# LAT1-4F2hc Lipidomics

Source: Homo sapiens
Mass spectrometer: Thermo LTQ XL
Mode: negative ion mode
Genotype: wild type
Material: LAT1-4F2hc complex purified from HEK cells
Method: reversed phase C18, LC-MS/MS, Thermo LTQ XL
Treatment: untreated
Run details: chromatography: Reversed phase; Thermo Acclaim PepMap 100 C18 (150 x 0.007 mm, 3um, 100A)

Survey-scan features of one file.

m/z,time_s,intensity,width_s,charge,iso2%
1504.111,1244,5.7e4,38,1,-
832.601,1252,3.5e6,30,1,13
822.572,1252,9.7e5,30,1,25
858.615,1252,8.4e5,30,1,-
900.584,1252,5.6e5,30,-,-
890.555,1252,2.8e5,23,-,-
848.584,1252,1.9e5,22,1,-
880.528,1252,1.8e5,22,-,-
750.536,1252,1.4e5,30,-,-
926.599,1252,1.2e5,22,-,-
945.512,1252,1.0e5,37,-,-
882.524,1252,1.0e5,29,-,-
955.542,1252,1.0e5,37,1,-
948.513,1252,8.7e4,22,-,-
846.614,1252,7.0e4,22,-,-
913.570,1252,5.9e4,37,-,-
887.556,1259,3.3e6,37,1,-
1488.122,1259,3.5e5,29,1,42
1514.137,1259,1.7e5,29,1,43
1546.080,1259,8.1e4,58,1,58
1612.068,1259,6.1e4,37,1,-
863.558,1266,7.0e6,35,1,14
700.523,1266,6.6e6,28,1,8
726.539,1266,2.7e6,35,1,9
775.543,1266,1.5e6,52,1,10
758.480,1266,7.0e5,28,1,22
768.509,1266,6.6e5,28,1,-
801.556,1266,5.1e5,28,1,-
1403.053,1266,3.0e5,21,-,-
794.523,1266,2.8e5,21,1,-
784.494,1266,2.6e5,35,1,25
1450.046,1266,2.3e5,28,1,-
1587.063,1266,1.4e5,44,1,-
1430.073,1266,1.4e5,44,-,-
836.494,1266,1.4e5,28,1,-
816.437,1266,1.1e5,28,-,-
1565.083,1266,1.0e5,28,1,44
826.466,1266,8.3e4,28,-,-
1591.096,1266,8.0e4,28,1,-
818.434,1266,5.8e4,43,-,-
862.510,1266,5.8e4,27,-,-
842.451,1266,5.1e4,27,-,-
702.540,1273,4.0e5,21,1,-
921.512,1273,1.8e5,27,1,27
931.541,1273,1.7e5,27,1,-
1446.076,1273,1.3e5,21,1,-
1468.056,1273,1.1e5,21,1,63
744.550,1280,5.5e6,29,1,11
889.572,1280,2.6e6,38,1,16
812.534,1280,7.0e5,29,1,-
1513.086,1280,2.1e5,22,-,-
1472.091,1280,1.3e5,29,-,-
880.520,1280,1.2e5,38,1,-
1494.072,1280,1.2e5,29,1,49
1474.101,1280,5.7e4,46,-,-
788.539,1286,2.2e6,31,1,12
770.565,1286,1.0e6,31,1,-
802.506,1286,7.5e5,38,1,21
816.603,1286,2.1e5,31,1,-
810.517,1286,1.8e5,39,1,-
860.463,1286,1.6e5,31,1,54
828.519,1286,1.5e5,39,1,25
846.495,1286,1.4e5,39,1,30
915.585,1286,1.3e5,39,1,-
870.489,1286,1.2e5,31,1,-
838.549,1286,1.1e5,31,1,-
957.557,1286,9.0e4,46,1,-
833.498,1286,7.5e4,31,1,-
843.528,1286,6.7e4,31,-,-
920.416,1286,5.6e4,31,-,-
1522.096,1286,5.2e4,31,-,-
714.538,1286,5.1e4,31,-,-
818.620,1295,7.0e5,32,1,-
814.552,1295,3.9e5,47,1,10
808.592,1295,2.3e5,32,-,-
947.529,1295,1.5e5,39,1,24
868.476,1295,1.4e5,39,1,-
600.507,1295,1.2e5,32,-,-
820.540,1295,6.1e4,32,-,-
796.579,1295,6.0e4,32,1,-
866.549,1295,5.4e4,42,1,-
887.609,1295,5.2e4,31,-,-
886.478,1295,5.1e4,39,-,-
752.554,1303,6.9e5,25,1,-
860.631,1303,3.9e5,25,1,12
886.645,1303,1.2e5,25,1,-
908.558,1303,5.2e4,25,-,-
864.526,1312,2.6e5,34,1,-
857.667,1312,1.6e5,25,1,-
849.578,1312,1.6e5,25,-,-
847.638,1312,6.2e4,34,1,-
990.470,1312,5.1e4,34,-,-
728.556,1320,5.8e6,34,1,10
786.513,1320,1.2e6,34,1,31
796.541,1320,8.1e5,34,1,-
844.470,1320,4.6e5,34,1,61
854.497,1320,2.5e5,34,1,22
902.426,1320,1.8e5,34,1,88
922.483,1320,1.2e5,34,1,-
962.381,1320,1.1e5,34,1,37
912.455,1320,9.4e4,34,1,55
960.384,1320,7.3e4,34,1,-
932.513,1320,7.3e4,34,-,-
1506.107,1320,6.9e4,34,-,-
599.526,1329,1.0e6,27,1,34
754.570,1329,8.3e5,43,1,6
730.572,1329,6.6e5,34,1,12
891.589,1329,5.3e5,34,1,11
844.637,1329,2.7e5,27,1,-
812.526,1329,1.9e5,34,1,20
888.616,1329,9.8e4,52,1,-
822.556,1329,8.9e4,34,1,-
798.558,1329,8.5e4,34,-,-
803.573,1329,8.3e4,52,-,-
772.581,1338,5.6e5,35,1,-
798.596,1338,2.9e5,35,1,-
603.471,1338,2.1e5,26,1,-
917.604,1338,2.0e5,35,1,-
830.538,1338,1.5e5,26,-,-
780.585,1338,8.7e4,44,1,-
840.568,1338,8.1e4,43,1,-
856.552,1338,7.2e4,26,-,-
629.489,1346,8.1e5,35,1,33
639.516,1346,4.0e5,35,1,-
665.531,1346,4.0e5,26,1,-
716.592,1346,7.5e4,26,1,-
655.504,1355,8.1e5,35,1,31
816.570,1355,4.6e5,44,1,12
842.585,1355,2.9e5,44,1,10
846.653,1355,1.0e5,44,-,-
896.509,1355,6.8e4,44,-,-
1313.865,1364,3.9e5,35,1,29
690.576,1364,3.7e5,35,1,25
1349.841,1364,2.7e5,35,1,51
628.540,1364,2.5e5,26,1,-
1263.821,1364,7.4e4,35,-,-
914.678,1364,5.7e4,35,-,-
654.556,1373,7.9e5,44,1,28
680.571,1373,6.9e5,35,1,25
612.546,1373,5.8e5,35,-,-
614.542,1373,1.6e5,35,-,-
888.663,1373,8.1e4,35,1,-
756.587,1381,1.4e6,35,1,20
782.602,1381,5.4e5,35,1,-
814.544,1381,4.0e5,35,1,-
859.685,1381,2.0e5,53,-,-
824.572,1381,1.9e5,35,1,-
872.501,1381,1.6e5,35,1,48
840.558,1381,1.3e5,35,1,27
409.402,1381,9.7e4,35,-,-
930.459,1381,8.1e4,35,1,93
849.656,1381,7.7e4,35,1,-
882.529,1381,6.6e4,35,-,-
898.519,1381,5.7e4,53,1,-
892.559,1381,5.3e4,35,-,-
730.607,1381,5.2e4,26,-,-
850.587,1381,5.1e4,35,-,-
700.597,1390,1.5e5,35,-,-
1135.711,1399,1.9e5,36,1,-
704.591,1399,1.1e5,36,-,-
1157.694,1399,1.0e5,36,1,-
567.352,1399,9.8e4,36,-,-
674.581,1399,6.8e4,36,-,-
627.557,1408,5.7e5,36,-,-
800.612,1408,2.1e5,36,1,-
846.654,1408,1.4e5,36,1,-
630.556,1408,6.2e4,45,1,-
631.504,1417,2.2e5,26,1,-
657.520,1426,2.4e5,35,1,-
613.493,1426,1.3e5,35,1,-
667.548,1426,1.1e5,35,-,-
683.535,1426,1.0e5,35,1,-
623.522,1426,5.2e4,35,-,-
682.589,1435,2.4e6,44,1,30
423.418,1435,2.9e5,35,1,-
692.614,1435,2.2e5,35,1,-
709.605,1435,2.1e5,44,1,-
806.591,1435,6.0e4,35,1,-
874.685,1435,5.4e4,35,1,-
656.573,1443,7.7e5,35,1,26
844.601,1443,2.1e5,44,1,16
718.606,1443,1.4e5,35,1,27
916.695,1452,1.0e5,35,-,-
640.578,1461,9.2e5,36,1,32
666.593,1461,7.0e5,36,1,26
784.617,1461,3.8e5,45,1,7
810.633,1461,2.3e5,36,1,-
650.605,1461,1.2e5,27,-,-
842.574,1461,9.1e4,36,-,-
676.621,1461,8.9e4,36,1,-
868.590,1461,6.4e4,36,1,-
1163.743,1470,3.7e5,36,1,21
1185.724,1470,2.1e5,36,1,-
581.368,1470,2.1e5,36,2,-
1243.682,1470,8.9e4,36,1,-
684.602,1479,1.4e5,36,1,26
828.642,1506,9.4e4,36,1,-
477.464,1533,6.4e4,35,-,-
902.714,1533,6.0e4,35,-,-
451.448,1542,1.2e5,35,-,-
